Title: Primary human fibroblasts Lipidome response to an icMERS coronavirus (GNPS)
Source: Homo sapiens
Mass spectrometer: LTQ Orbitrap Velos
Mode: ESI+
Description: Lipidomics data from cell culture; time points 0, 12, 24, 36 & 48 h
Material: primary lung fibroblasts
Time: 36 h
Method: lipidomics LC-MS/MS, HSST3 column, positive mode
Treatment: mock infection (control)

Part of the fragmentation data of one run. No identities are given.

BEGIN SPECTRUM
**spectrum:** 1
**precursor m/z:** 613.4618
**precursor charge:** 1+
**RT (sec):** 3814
|Ion m/z|Relative intensity|
|:-:|:-:|
|264.2686|1000|
|501.3359|534|
|265.2720|513|
|557.3989|445|
|445.2739|439|
|496.5454|271|
|613.4622|150|
|500.3289|122|
|283.2632|90|
|539.3879|77|
|550.5917|54|
|389.2112|49|
|482.5306|49|
|284.2668|37|
END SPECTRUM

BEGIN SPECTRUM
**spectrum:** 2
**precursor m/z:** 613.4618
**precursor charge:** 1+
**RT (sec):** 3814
|Ion m/z|Relative intensity|
|:-:|:-:|
|557.4425|1000|
|264.2821|808|
|501.4184|301|
|265.2687|218|
|496.6537|181|
|550.7194|105|
|594.7338|98|
|283.2756|77|
|595.7119|64|
|366.4279|46|
|558.0749|44|
|445.3817|39|
|356.2802|21|
|539.4104|21|
END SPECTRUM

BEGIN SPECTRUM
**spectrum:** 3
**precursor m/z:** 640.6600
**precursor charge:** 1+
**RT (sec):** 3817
|Ion m/z|Relative intensity|
|:-:|:-:|
|622.7596|1000|
|311.3281|179|
|412.4775|176|
|398.4782|158|
|296.3581|122|
|482.5645|119|
|594.7241|110|
|580.7004|87|
|454.5518|73|
|623.6569|73|
|606.7770|69|
|566.6874|61|
|368.4466|55|
|496.6015|54|
END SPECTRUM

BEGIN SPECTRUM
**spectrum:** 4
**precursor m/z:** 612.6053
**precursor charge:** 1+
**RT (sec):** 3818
|Ion m/z|Relative intensity|
|:-:|:-:|
|264.2881|1000|
|594.6880|107|
|283.2396|75|
|366.4103|57|
|357.0812|49|
|356.2089|33|
|595.5606|32|
|355.0825|27|
|265.0826|27|
|384.4517|15|
|593.6818|15|
END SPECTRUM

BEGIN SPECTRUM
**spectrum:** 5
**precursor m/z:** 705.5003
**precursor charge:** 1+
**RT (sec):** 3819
|Ion m/z|Relative intensity|
|:-:|:-:|
|579.3591|1000|
|453.2189|917|
|327.0782|393|
|705.4999|332|
|251.0467|27|
|377.1877|20|
|580.3702|11|
END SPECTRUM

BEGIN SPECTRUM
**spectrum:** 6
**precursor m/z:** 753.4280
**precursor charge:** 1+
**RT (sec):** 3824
|Ion m/z|Relative intensity|
|:-:|:-:|
|379.3817|1000|
|736.2561|498|
|361.3757|382|
|697.6160|240|
|340.0403|205|
|735.1554|74|
|392.3110|62|
|393.3111|57|
|622.7415|37|
|362.3641|17|
|641.5345|15|
|380.1910|14|
|710.7572|13|
|679.6630|11|
END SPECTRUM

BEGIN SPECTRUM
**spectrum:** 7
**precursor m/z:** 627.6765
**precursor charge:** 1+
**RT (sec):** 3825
|Ion m/z|Relative intensity|
|:-:|:-:|
|496.5446|1000|
|132.1382|197|
|627.6792|47|
END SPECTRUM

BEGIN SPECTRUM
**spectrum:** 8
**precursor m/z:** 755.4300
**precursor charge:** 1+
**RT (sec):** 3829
|Ion m/z|Relative intensity|
|:-:|:-:|
|379.4093|1000|
|738.5341|928|
|380.4220|476|
|361.3996|354|
|737.6387|240|
|340.0704|135|
|342.1066|133|
|624.9126|72|
|698.7620|67|
|341.0914|64|
|695.6360|59|
|614.8982|36|
|699.8181|26|
|265.3327|24|
END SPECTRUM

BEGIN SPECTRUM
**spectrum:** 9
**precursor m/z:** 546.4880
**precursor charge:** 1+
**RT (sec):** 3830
|Ion m/z|Relative intensity|
|:-:|:-:|
|473.4651|1000|
|528.7147|688|
|529.5408|565|
|527.7046|324|
|276.1952|160|
|500.5919|115|
|490.4775|89|
|488.5826|67|
|275.2352|65|
|222.0812|40|
|489.5519|38|
|219.1664|35|
|487.5789|35|
|518.6262|34|
END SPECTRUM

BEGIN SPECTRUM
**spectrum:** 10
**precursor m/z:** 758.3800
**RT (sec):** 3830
|Ion m/z|Relative intensity|
|:-:|:-:|
|184.0731|1000|
|758.3826|265|
|299.0615|134|
|339.2892|110|
|359.0283|81|
|415.0360|79|
|281.0508|78|
|355.0696|66|
|149.0447|59|
|221.0841|48|
|367.3204|42|
|429.0884|40|
|341.0175|40|
|225.0425|35|
END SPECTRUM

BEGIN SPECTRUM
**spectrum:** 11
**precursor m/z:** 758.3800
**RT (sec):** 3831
|Ion m/z|Relative intensity|
|:-:|:-:|
|503.1807|1000|
|281.0918|762|
|420.4106|619|
|184.0614|602|
|429.1709|516|
|740.8195|335|
|392.3585|229|
|739.8696|208|
|341.0701|170|
|355.1530|142|
|339.3362|111|
|415.1384|96|
|448.4923|76|
|741.6066|75|
END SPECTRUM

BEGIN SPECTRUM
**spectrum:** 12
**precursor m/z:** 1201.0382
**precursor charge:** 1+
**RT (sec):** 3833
|Ion m/z|Relative intensity|
|:-:|:-:|
|1201.0212|1000|
|1183.3800|746|
|838.8594|173|
|1141.1074|144|
|594.4779|140|
|1142.2396|117|
|816.8938|115|
|837.8724|112|
|945.7478|110|
|1007.3879|108|
|885.4779|107|
|572.3503|104|
|1171.0875|96|
|1038.8324|94|
END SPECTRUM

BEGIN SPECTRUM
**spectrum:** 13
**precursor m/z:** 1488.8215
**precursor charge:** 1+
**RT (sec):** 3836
|Ion m/z|Relative intensity|
|:-:|:-:|
|1471.4788|1000|
|1445.1738|984|
|1470.4318|911|
|851.1038|756|
|1234.3088|701|
|1429.5950|524|
|882.5372|512|
|1181.3225|492|
|1338.4875|472|
|898.5513|447|
|1306.9430|424|
|557.5348|420|
|526.5352|410|
|966.2880|386|
END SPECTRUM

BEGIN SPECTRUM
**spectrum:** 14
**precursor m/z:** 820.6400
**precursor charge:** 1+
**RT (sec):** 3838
|Ion m/z|Relative intensity|
|:-:|:-:|
|184.0729|1000|
|262.2524|439|
|264.2681|138|
|186.0772|68|
|185.0763|68|
|280.2623|45|
|250.2523|40|
|290.2834|28|
|124.9997|28|
|642.6541|22|
|187.0803|20|
|252.2681|16|
|282.2789|12|
|396.4201|10|
END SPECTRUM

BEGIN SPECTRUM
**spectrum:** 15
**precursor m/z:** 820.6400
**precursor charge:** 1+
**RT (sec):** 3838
|Ion m/z|Relative intensity|
|:-:|:-:|
|640.7511|1000|
|658.7383|280|
|262.2491|258|
|184.0320|237|
|802.8740|172|
|642.8443|126|
|635.6588|89|
|355.1752|72|
|357.1741|72|
|803.8486|66|
|264.2097|59|
|761.8118|57|
|356.1449|48|
|628.7479|45|
END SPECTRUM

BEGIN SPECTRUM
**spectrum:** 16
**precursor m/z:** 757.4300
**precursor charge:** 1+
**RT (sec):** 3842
|Ion m/z|Relative intensity|
|:-:|:-:|
|739.7915|1000|
|381.4226|918|
|740.5034|771|
|380.4391|673|
|363.3690|388|
|379.2971|387|
|738.7115|344|
|362.4452|247|
|697.6215|235|
|640.8086|190|
|698.6915|186|
|382.4183|157|
|361.2852|152|
|342.0795|129|
END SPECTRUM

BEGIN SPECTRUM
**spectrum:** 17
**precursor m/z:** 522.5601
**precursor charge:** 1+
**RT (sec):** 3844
|Ion m/z|Relative intensity|
|:-:|:-:|
|522.5549|1000|
|284.2947|118|
|256.2633|114|
|270.2789|46|
|268.3000|7|
|504.5533|6|
END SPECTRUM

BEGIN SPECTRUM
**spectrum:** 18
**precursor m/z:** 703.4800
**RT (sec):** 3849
|Ion m/z|Relative intensity|
|:-:|:-:|
|577.4639|1000|
|579.4587|284|
|563.5023|77|
|605.5015|68|
|453.3062|59|
|685.7927|56|
|578.1801|55|
|451.3227|51|
|619.5051|51|
|184.0822|31|
|633.5294|29|
|684.7966|24|
|521.3314|17|
|580.1181|14|
END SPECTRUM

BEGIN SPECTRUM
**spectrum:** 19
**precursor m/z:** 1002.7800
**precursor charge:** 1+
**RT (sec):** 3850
|Ion m/z|Relative intensity|
|:-:|:-:|
|984.8607|1000|
|660.8504|475|
|943.0597|170|
|578.6436|96|
|985.5835|95|
|943.9180|82|
|944.9601|80|
|617.4521|78|
|678.7906|77|
|986.3207|75|
|917.9227|71|
|550.7716|68|
|967.0854|61|
|802.7626|54|
END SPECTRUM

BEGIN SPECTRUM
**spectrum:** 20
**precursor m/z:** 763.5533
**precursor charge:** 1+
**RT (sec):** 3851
|Ion m/z|Relative intensity|
|:-:|:-:|
|184.0668|1000|
|578.6870|507|
|637.6793|437|
|745.9178|341|
|744.9689|192|
|493.4559|156|
|185.1374|137|
|746.8293|97|
|707.7219|72|
|535.8231|71|
|639.2263|66|
|577.6536|58|
|729.1024|56|
|704.8793|52|
END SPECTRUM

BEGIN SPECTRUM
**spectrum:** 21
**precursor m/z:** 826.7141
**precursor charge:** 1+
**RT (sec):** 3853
|Ion m/z|Relative intensity|
|:-:|:-:|
|685.7196|1000|
|808.8722|938|
|767.6786|562|
|184.0473|537|
|783.6382|260|
|646.9293|118|
|808.2664|105|
|809.8512|92|
|766.8992|85|
|340.3238|75|
|686.3733|48|
|714.8241|42|
|641.6833|39|
|768.7515|39|
END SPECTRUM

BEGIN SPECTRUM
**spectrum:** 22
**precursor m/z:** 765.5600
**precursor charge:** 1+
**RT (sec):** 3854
|Ion m/z|Relative intensity|
|:-:|:-:|
|706.5032|1000|
|184.0730|717|
|580.3613|314|
|186.0773|207|
|185.0765|199|
|102.1275|179|
|579.3553|141|
|653.4633|126|
|667.4770|99|
|641.5892|86|
|705.5115|83|
|709.5318|77|
|106.8832|55|
|95.0860|47|
END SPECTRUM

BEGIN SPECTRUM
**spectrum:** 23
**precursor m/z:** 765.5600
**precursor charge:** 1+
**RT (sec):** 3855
|Ion m/z|Relative intensity|
|:-:|:-:|
|706.6368|1000|
|747.8950|165|
|709.8036|164|
|705.6714|161|
|720.7354|107|
|641.7731|70|
|640.8456|69|
|184.1853|64|
|746.9012|62|
|748.8011|55|
|495.4655|54|
|624.6554|51|
|639.6694|51|
|707.7520|44|
END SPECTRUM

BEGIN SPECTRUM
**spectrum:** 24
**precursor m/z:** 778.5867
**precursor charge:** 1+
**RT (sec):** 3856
|Ion m/z|Relative intensity|
|:-:|:-:|
|654.6152|1000|
|146.9817|214|
|655.6205|134|
|184.0731|82|
|387.2892|62|
|705.4989|34|
|614.6232|34|
|371.0468|33|
|185.0766|19|
|579.3568|18|
|632.6320|15|
|392.2910|13|
|372.0489|10|
END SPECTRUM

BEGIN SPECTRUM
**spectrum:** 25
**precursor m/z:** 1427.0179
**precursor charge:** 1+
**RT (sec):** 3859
|Ion m/z|Relative intensity|
|:-:|:-:|
|1409.5763|1000|
|776.5441|506|
|824.4744|446|
|706.7349|356|
|1163.4004|328|
|740.3419|285|
|1139.3022|284|
|816.7938|279|
|670.8677|268|
|838.7653|252|
|1408.3374|248|
|1327.7000|248|
|1398.7056|244|
|635.7087|241|
END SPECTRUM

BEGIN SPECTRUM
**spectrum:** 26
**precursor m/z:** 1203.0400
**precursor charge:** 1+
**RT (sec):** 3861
|Ion m/z|Relative intensity|
|:-:|:-:|
|1185.1390|1000|
|576.6948|247|
|1143.0765|209|
|1171.1677|201|
|604.5980|183|
|1185.9655|178|
|566.7435|168|
|775.9368|164|
|594.7445|155|
|599.6106|152|
|795.9619|152|
|930.0546|143|
|863.0090|142|
|562.8731|137|
END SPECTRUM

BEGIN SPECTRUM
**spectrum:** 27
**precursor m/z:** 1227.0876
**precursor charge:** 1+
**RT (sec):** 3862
|Ion m/z|Relative intensity|
|:-:|:-:|
|522.7112|1000|
|1227.1018|248|
|1209.3673|189|
|523.6882|79|
|1195.2711|45|
|911.0133|35|
|619.5854|34|
|1167.4799|34|
|652.5016|30|
|1153.1882|29|
|524.7988|26|
|616.4824|20|
|1108.1971|19|
|592.5292|19|
END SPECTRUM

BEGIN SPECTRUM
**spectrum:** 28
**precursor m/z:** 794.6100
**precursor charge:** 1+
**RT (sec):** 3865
|Ion m/z|Relative intensity|
|:-:|:-:|
|614.7010|1000|
|264.3079|521|
|632.7375|234|
|653.7013|167|
|670.6862|155|
|616.7475|140|
|735.7034|85|
|776.6737|85|
|184.0881|79|
|602.8063|38|
|707.6229|28|
|777.7611|27|
|613.7046|23|
|434.1597|21|
END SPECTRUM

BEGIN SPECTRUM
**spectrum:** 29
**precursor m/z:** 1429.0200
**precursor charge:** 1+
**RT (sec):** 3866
|Ion m/z|Relative intensity|
|:-:|:-:|
|1411.3907|1000|
|820.0319|202|
|639.3521|148|
|836.8927|147|
|1412.3696|147|
|830.9994|142|
|1366.7067|131|
|1197.2562|125|
|1264.3091|125|
|791.7816|121|
|1229.2906|118|
|971.1012|97|
|1213.1478|96|
|818.9606|96|
END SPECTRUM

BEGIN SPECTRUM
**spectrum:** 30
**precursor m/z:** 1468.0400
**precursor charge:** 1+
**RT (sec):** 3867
|Ion m/z|Relative intensity|
|:-:|:-:|
|895.6910|1000|
|1449.8900|649|
|869.6382|647|
|851.4753|571|
|1450.8090|522|
|867.7202|512|
|896.7170|494|
|870.7579|433|
|817.8628|378|
|835.7423|378|
|1432.4603|364|
|906.9436|357|
|1326.7455|318|
|841.5228|264|
END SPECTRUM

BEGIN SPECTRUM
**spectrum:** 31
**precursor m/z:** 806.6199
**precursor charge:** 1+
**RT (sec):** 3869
|Ion m/z|Relative intensity|
|:-:|:-:|
|788.9719|1000|
|705.6676|883|
|665.7511|810|
|184.1194|705|
|680.4661|397|
|420.5099|347|
|719.5760|332|
|789.8925|262|
|763.7638|224|
|747.5793|202|
|682.8434|201|
|681.6881|190|
|772.1460|178|
|778.9031|165|
END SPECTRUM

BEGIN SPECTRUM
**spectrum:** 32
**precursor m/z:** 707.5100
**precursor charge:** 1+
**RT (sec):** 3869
|Ion m/z|Relative intensity|
|:-:|:-:|
|580.3629|1000|
|707.5064|991|
|581.3655|849|
|454.2219|721|
|455.2251|363|
|453.2188|340|
|327.0779|250|
|328.0813|237|
|579.3587|195|
|329.0836|69|
END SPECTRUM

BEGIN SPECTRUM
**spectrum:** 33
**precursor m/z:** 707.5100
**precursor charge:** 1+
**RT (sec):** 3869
|Ion m/z|Relative intensity|
|:-:|:-:|
|580.3269|1000|
|581.3079|212|
|454.4324|93|
|453.4462|57|
|455.4155|16|
END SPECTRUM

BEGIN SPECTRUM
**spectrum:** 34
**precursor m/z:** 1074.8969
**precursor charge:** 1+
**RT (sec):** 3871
|Ion m/z|Relative intensity|
|:-:|:-:|
|370.4406|1000|
|1043.1165|133|
|1057.0294|93|
|1028.0397|45|
|837.7471|42|
|1057.9585|41|
|471.4009|35|
|472.4033|29|
|371.3487|25|
|553.6766|21|
|627.5568|20|
|998.0110|19|
|491.4849|17|
|492.4923|16|
END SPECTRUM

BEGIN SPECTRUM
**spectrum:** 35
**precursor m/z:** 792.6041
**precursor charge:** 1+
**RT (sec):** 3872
|Ion m/z|Relative intensity|
|:-:|:-:|
|705.6678|1000|
|607.7557|860|
|184.0814|379|
|651.8643|350|
|762.6127|342|
|612.8333|260|
|605.7473|259|
|732.8389|218|
|756.3785|206|
|774.9238|192|
|436.6590|183|
|733.5278|183|
|716.9657|180|
|668.9036|154|
END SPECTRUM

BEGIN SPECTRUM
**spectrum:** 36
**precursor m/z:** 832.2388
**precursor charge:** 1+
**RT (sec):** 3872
|Ion m/z|Relative intensity|
|:-:|:-:|
|355.0697|1000|
|299.0616|487|
|221.0840|359|
|149.0448|326|
|281.0511|277|
|359.0283|265|
|285.0095|245|
|239.0946|244|
|415.0362|222|
|225.0427|204|
|341.0176|143|
|184.0732|139|
|344.9761|101|
|167.0553|97|
END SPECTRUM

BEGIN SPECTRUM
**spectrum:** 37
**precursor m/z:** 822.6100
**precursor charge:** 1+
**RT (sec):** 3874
|Ion m/z|Relative intensity|
|:-:|:-:|
|763.7699|1000|
|462.4848|722|
|804.7996|519|
|184.0770|484|
|637.7048|183|
|762.6984|179|
|805.7316|158|
|803.9740|136|
|681.8461|107|
|361.3853|83|
|642.9017|77|
|548.6028|77|
|787.6588|76|
|185.0920|75|
END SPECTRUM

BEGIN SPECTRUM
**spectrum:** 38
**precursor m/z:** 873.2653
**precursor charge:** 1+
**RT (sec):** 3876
|Ion m/z|Relative intensity|
|:-:|:-:|
|184.0728|1000|
|146.9817|127|
|690.6045|86|
|689.5867|81|
|813.5804|70|
|814.5745|67|
|863.4302|55|
|482.2366|49|
|371.6747|49|
|759.6779|48|
|90.0941|48|
|741.3823|45|
|322.9007|42|
|143.0980|39|
END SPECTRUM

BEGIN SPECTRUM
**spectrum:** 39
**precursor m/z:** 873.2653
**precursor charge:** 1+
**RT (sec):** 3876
|Ion m/z|Relative intensity|
|:-:|:-:|
|813.7208|1000|
|854.9353|801|
|814.7252|601|
|855.9635|539|
|687.6772|279|
|813.1163|237|
|599.6698|119|
|817.7985|118|
|184.1655|99|
|837.9298|99|
|785.7804|93|
|688.7632|92|
|547.6157|90|
|785.0371|81|
END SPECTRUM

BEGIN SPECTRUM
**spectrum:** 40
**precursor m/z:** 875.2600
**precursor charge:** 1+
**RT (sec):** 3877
|Ion m/z|Relative intensity|
|:-:|:-:|
|733.7682|1000|
|815.7534|669|
|831.8049|630|
|856.9219|602|
|832.7198|556|
|734.8132|391|
|858.0187|359|
|816.7522|260|
|689.9072|233|
|184.1256|196|
|705.7123|177|
|690.8398|144|
|814.8986|119|
|751.9219|113|
END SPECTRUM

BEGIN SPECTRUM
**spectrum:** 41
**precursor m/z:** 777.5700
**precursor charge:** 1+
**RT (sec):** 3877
|Ion m/z|Relative intensity|
|:-:|:-:|
|184.0731|1000|
|185.0771|134|
|653.6024|48|
|654.6152|31|
|124.9997|30|
|186.0777|23|
|759.7239|13|
|104.9993|12|
|314.2812|11|
|670.3795|11|
|146.9803|10|
|164.9552|10|
END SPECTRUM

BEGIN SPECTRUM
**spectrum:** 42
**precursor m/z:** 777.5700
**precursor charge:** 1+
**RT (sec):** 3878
|Ion m/z|Relative intensity|
|:-:|:-:|
|184.0417|1000|
|759.7805|616|
|592.6426|531|
|393.3257|370|
|392.3767|358|
|758.8446|273|
|652.7169|266|
|653.6997|250|
|591.6671|159|
|184.9995|147|
|636.7194|140|
|385.3639|126|
|760.8512|126|
|386.3376|124|
END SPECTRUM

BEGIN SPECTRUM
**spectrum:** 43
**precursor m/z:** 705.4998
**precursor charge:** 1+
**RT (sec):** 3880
|Ion m/z|Relative intensity|
|:-:|:-:|
|579.3589|1000|
|705.4998|862|
|453.2188|633|
|327.0781|214|
|580.3634|199|
|454.2226|91|
|328.0817|19|
END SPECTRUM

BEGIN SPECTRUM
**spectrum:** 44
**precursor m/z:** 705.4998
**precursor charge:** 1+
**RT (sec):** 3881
|Ion m/z|Relative intensity|
|:-:|:-:|
|579.4828|1000|
|453.3313|107|
|580.4626|35|
END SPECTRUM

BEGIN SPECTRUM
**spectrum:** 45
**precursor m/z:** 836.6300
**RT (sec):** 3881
|Ion m/z|Relative intensity|
|:-:|:-:|
|184.0729|1000|
|357.0671|734|
|355.0692|470|
|356.0695|380|
|149.0447|312|
|358.0673|297|
|221.0836|292|
|299.0618|263|
|301.0580|235|
|417.0340|210|
|777.5999|191|
|653.6061|187|
|361.0261|160|
|223.0800|158|
END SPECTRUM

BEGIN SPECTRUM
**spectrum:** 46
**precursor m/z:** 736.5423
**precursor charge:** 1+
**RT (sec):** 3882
|Ion m/z|Relative intensity|
|:-:|:-:|
|184.0730|1000|
|185.0763|256|
|186.0772|107|
|365.3409|104|
|705.4969|79|
|579.3571|30|
|453.2029|19|
|90.0034|18|
|97.1011|18|
|304.9809|16|
|734.6760|16|
|116.8608|16|
|662.3195|16|
|671.3799|15|
END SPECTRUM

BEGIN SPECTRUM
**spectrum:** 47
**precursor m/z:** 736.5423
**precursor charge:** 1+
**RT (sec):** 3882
|Ion m/z|Relative intensity|
|:-:|:-:|
|705.5961|1000|
|718.7963|533|
|701.7092|442|
|719.6361|324|
|184.0512|253|
|680.7845|231|
|365.4501|186|
|624.6958|157|
|718.0162|131|
|595.6243|114|
|680.0283|101|
|610.6259|94|
|596.5084|88|
|185.0191|83|
END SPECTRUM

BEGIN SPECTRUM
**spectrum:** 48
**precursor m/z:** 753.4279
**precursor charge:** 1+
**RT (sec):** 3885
|Ion m/z|Relative intensity|
|:-:|:-:|
|379.4302|1000|
|736.2782|604|
|361.4175|325|
|340.0670|194|
|392.3613|114|
|697.6573|83|
|734.9015|76|
|708.5953|68|
|696.7067|54|
|393.3287|50|
|707.6664|49|
|622.7744|48|
|362.3101|31|
|364.3654|30|
END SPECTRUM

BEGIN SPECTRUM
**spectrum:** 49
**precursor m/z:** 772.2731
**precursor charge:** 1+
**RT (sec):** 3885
|Ion m/z|Relative intensity|
|:-:|:-:|
|221.0842|1000|
|225.0428|793|
|239.0947|662|
|149.0449|588|
|299.0617|503|
|184.0733|493|
|295.1031|356|
|281.0511|302|
|167.0554|184|
|369.1218|147|
|355.0698|136|
|313.1137|69|
|207.0319|54|
|227.0219|40|
END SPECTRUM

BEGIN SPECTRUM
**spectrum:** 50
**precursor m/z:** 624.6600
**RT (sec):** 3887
|Ion m/z|Relative intensity|
|:-:|:-:|
|624.6636|1000|
|606.6089|23|
|300.3262|19|
|605.6433|16|
|284.2949|15|
|356.3892|15|
|302.3057|10|
|296.3311|6|
END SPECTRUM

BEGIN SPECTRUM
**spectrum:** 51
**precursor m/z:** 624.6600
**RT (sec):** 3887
|Ion m/z|Relative intensity|
|:-:|:-:|
|606.8015|1000|
|605.8811|297|
|588.7343|77|
END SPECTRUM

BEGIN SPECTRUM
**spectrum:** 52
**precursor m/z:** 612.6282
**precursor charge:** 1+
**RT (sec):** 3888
|Ion m/z|Relative intensity|
|:-:|:-:|
|357.1424|1000|
|283.2892|643|
|355.0819|574|
|594.8198|498|
|356.1433|480|
|312.3658|268|
|262.2767|147|
|264.3190|118|
|579.1431|104|
|595.7314|98|
|593.7331|82|
|191.1289|77|
|547.7192|76|
|577.6605|67|
END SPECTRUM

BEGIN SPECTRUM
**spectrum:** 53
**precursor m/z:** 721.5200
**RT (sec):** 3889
|Ion m/z|Relative intensity|
|:-:|:-:|
|721.5237|1000|
|594.3784|638|
|580.3638|328|
|595.3821|304|
|454.2226|204|
|581.3666|154|
|593.3749|133|
|453.2193|111|
|468.2380|105|
|579.3595|77|
|455.2256|62|
|327.0783|52|
|467.2345|52|
|328.0816|43|
END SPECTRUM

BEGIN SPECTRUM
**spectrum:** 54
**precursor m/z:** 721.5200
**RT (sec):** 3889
|Ion m/z|Relative intensity|
|:-:|:-:|
|594.5435|1000|
|580.6234|607|
|593.8761|424|
|595.3655|247|
|579.6932|165|
|454.4295|106|
|581.5704|102|
|453.4323|67|
|468.4616|57|
|467.4359|32|
|455.4320|18|
|327.2655|14|
|328.2507|11|
|469.4886|10|
END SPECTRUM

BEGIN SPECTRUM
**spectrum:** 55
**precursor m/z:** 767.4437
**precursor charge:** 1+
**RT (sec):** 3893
|Ion m/z|Relative intensity|
|:-:|:-:|
|393.4798|1000|
|750.5439|447|
|375.4330|390|
|749.8231|376|
|711.6729|246|
|626.6646|188|
|340.0581|162|
|748.9961|132|
|710.7051|98|
|708.6484|83|
|707.7366|72|
|392.8404|68|
|636.8282|60|
|650.8540|57|
END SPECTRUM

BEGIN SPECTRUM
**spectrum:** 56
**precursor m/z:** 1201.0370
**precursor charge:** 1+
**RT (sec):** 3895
|Ion m/z|Relative intensity|
|:-:|:-:|
|1183.2665|1000|
|598.6093|725|
|1141.1589|361|
|1169.2260|321|
|574.5123|272|
|1143.0782|270|
|576.7059|268|
|612.4332|258|
|1164.9998|226|
|624.6267|218|
|1041.0966|200|
|1056.4552|194|
|1057.1428|187|
|596.5330|175|
END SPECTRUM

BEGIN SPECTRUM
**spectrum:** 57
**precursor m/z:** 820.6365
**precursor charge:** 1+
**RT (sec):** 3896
|Ion m/z|Relative intensity|
|:-:|:-:|
|184.0730|1000|
|185.0767|156|
|186.0776|105|
|102.1276|93|
|124.9999|27|
|264.2660|14|
|187.0811|14|
|357.9025|13|
|173.1423|13|
|779.9229|13|
|131.9515|12|
|148.0419|12|
|259.0201|12|
|759.3548|12|
END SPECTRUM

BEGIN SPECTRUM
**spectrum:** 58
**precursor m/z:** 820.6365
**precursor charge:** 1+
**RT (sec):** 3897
|Ion m/z|Relative intensity|
|:-:|:-:|
|184.0674|1000|
|802.9314|697|
|761.8912|364|
|640.7953|273|
|635.7820|251|
|185.1328|213|
|719.7036|178|
|677.3926|162|
|801.8739|144|
|760.3687|132|
|791.6730|125|
|803.8865|119|
|761.0338|118|
|762.8038|106|
END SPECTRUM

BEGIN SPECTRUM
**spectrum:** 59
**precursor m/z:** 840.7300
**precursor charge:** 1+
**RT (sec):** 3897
|Ion m/z|Relative intensity|
|:-:|:-:|
|184.0730|1000|
|657.6317|401|
|781.6257|214|
|146.9816|131|
|656.6244|73|
|185.0769|59|
|775.5479|27|
|125.0000|25|
|780.6172|24|
|207.9977|23|
|340.3573|22|
|635.6636|21|
|655.6268|19|
|822.6692|19|
END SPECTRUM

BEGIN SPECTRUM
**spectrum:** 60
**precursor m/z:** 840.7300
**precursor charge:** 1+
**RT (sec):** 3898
|Ion m/z|Relative intensity|
|:-:|:-:|
|781.7803|1000|
|822.9208|440|
|655.7869|245|
|780.7865|153|
|793.8186|81|
|660.8269|70|
|763.6235|58|
|699.7554|53|
|184.0153|45|
|657.8352|39|
|782.6852|34|
|797.7487|27|
|823.9962|24|
|678.8416|22|
END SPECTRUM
